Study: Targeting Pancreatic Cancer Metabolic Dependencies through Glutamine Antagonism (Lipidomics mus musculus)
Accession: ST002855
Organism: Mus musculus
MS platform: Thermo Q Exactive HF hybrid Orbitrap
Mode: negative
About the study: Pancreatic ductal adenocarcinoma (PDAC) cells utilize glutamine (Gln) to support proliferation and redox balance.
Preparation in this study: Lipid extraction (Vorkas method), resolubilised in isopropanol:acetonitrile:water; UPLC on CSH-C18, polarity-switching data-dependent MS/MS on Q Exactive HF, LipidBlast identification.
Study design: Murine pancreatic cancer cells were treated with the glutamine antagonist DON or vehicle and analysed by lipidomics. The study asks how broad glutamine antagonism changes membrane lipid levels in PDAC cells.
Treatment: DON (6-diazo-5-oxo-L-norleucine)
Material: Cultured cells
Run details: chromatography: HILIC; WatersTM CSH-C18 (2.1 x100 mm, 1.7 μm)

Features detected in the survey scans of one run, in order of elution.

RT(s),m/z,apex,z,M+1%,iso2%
1128,474.9642,5.9e3,-,-,-
1128,895.6562,5.1e3,-,-,-
1130,609.4559,1.4e4,-,-,-
1130,1004.8120,1.2e4,-,-,-
1130,495.1092,1.1e4,-,-,-
1130,789.4106,9.6e3,-,-,-
1130,461.3669,7.0e3,-,-,-
1130,505.1692,6.9e3,-,-,-
1130,420.1172,6.9e3,-,-,-
1130,460.3305,6.2e3,-,-,-
1131,417.3222,4.6e4,-,-,-
1131,465.3244,3.4e4,-,-,-
1131,493.1124,1.3e4,-,-,-
1131,432.8383,1.2e4,-,-,-
1131,503.1491,1.1e4,-,-,-
1131,372.9719,1.1e4,-,-,-
1131,790.4050,1.1e4,-,-,-
1131,964.7218,7.2e3,-,-,-
1131,490.7971,7.1e3,-,-,-
1131,481.2097,6.6e3,-,-,-
1131,398.1113,6.3e3,-,-,-
1131,1135.9076,6.3e3,-,-,-
1131,848.6733,6.2e3,-,-,-
1131,1370.1359,6.0e3,-,-,-
1132,476.1513,8.3e3,-,-,-
1132,391.2083,8.3e3,-,-,-
1132,1111.8598,8.0e3,-,-,-
1132,1205.9437,7.8e3,-,-,-
1132,490.2014,6.0e3,-,-,-
1132,516.4269,5.9e3,-,-,-
1132,477.3123,5.8e3,-,-,-
1132,468.1203,5.5e3,-,-,-
1134,367.1293,2.7e4,-,-,-
1134,979.7616,2.3e4,-,-,-
1134,369.1267,1.9e4,-,-,-
1134,374.8797,1.4e4,-,-,-
1134,1206.9451,9.8e3,-,-,-
1134,988.7947,6.7e3,-,-,-
1134,366.2263,5.7e3,-,-,-
1134,1258.8899,5.5e3,-,-,-
1135,695.3125,2.6e4,-,-,-
1135,552.1206,1.5e4,-,-,-
1135,1222.9120,1.4e4,-,-,-
1135,1056.8753,1.3e4,-,-,-
1135,1118.8659,1.2e4,1,93,-
1135,1014.8284,1.1e4,1,60,-
1135,1136.8783,9.7e3,1,79,-
1135,401.8987,7.3e3,-,-,-
1135,401.3022,6.9e3,-,-,-
1135,1101.8777,6.4e3,-,-,-
1135,962.7607,5.9e3,-,-,-
1136,367.1501,1.8e4,-,-,-
1136,788.4082,1.8e4,-,-,-
1136,547.4222,1.2e4,-,-,-
1136,554.1172,1.0e4,-,-,-
1136,473.2102,8.7e3,-,-,-
1136,571.3390,8.5e3,-,-,-
1136,355.2854,7.5e3,-,-,-
1136,555.4032,7.1e3,-,-,-
1136,545.3882,7.0e3,-,-,-
1136,473.3062,6.5e3,-,-,-
1136,471.3804,6.3e3,-,-,-
1136,502.1382,5.9e3,-,-,-
1136,655.4617,5.7e3,-,-,-
1136,509.1741,5.5e3,-,-,-
1136,740.4469,5.4e3,-,-,-
1137,535.3676,1.5e4,-,-,-
1137,495.2253,1.4e4,-,-,-
1137,1076.8208,1.2e4,1,81,-
1137,434.8353,8.7e3,-,-,-
1137,963.7198,8.0e3,-,-,-
1137,411.2702,7.7e3,-,-,-
1137,454.1048,7.7e3,-,-,-
1137,505.1472,7.4e3,-,-,-
1137,517.8161,5.9e3,-,-,-
1137,1371.1380,5.9e3,-,-,-
1137,394.2959,5.9e3,-,-,-
1137,1247.9354,5.3e3,-,-,-
1139,369.2406,5.5e4,-,-,-
1139,977.7631,5.0e4,1,84,-
1139,362.1586,4.7e4,-,-,-
1139,1004.7820,2.7e4,1,59,26
1139,396.1459,2.5e4,-,-,-
1139,365.2333,2.3e4,-,-,-
1139,424.1776,2.0e4,1,23,-
1139,980.7633,1.7e4,-,-,-
1139,351.1812,1.7e4,-,-,-
1139,1013.8256,1.4e4,-,-,-
1139,507.1464,1.2e4,-,-,-
1139,383.1748,1.1e4,-,-,-
1139,489.3011,1.0e4,-,-,-
1139,641.1838,9.5e3,-,-,-
1139,1181.8677,8.9e3,-,-,-
1139,565.3482,8.4e3,-,-,-
1139,434.2159,8.4e3,-,-,-
1139,459.8576,8.0e3,-,-,-
1139,465.7749,8.0e3,-,-,-
1139,488.3171,7.9e3,-,-,-
1139,1049.8030,7.7e3,-,-,-
1139,517.1292,6.7e3,-,-,-
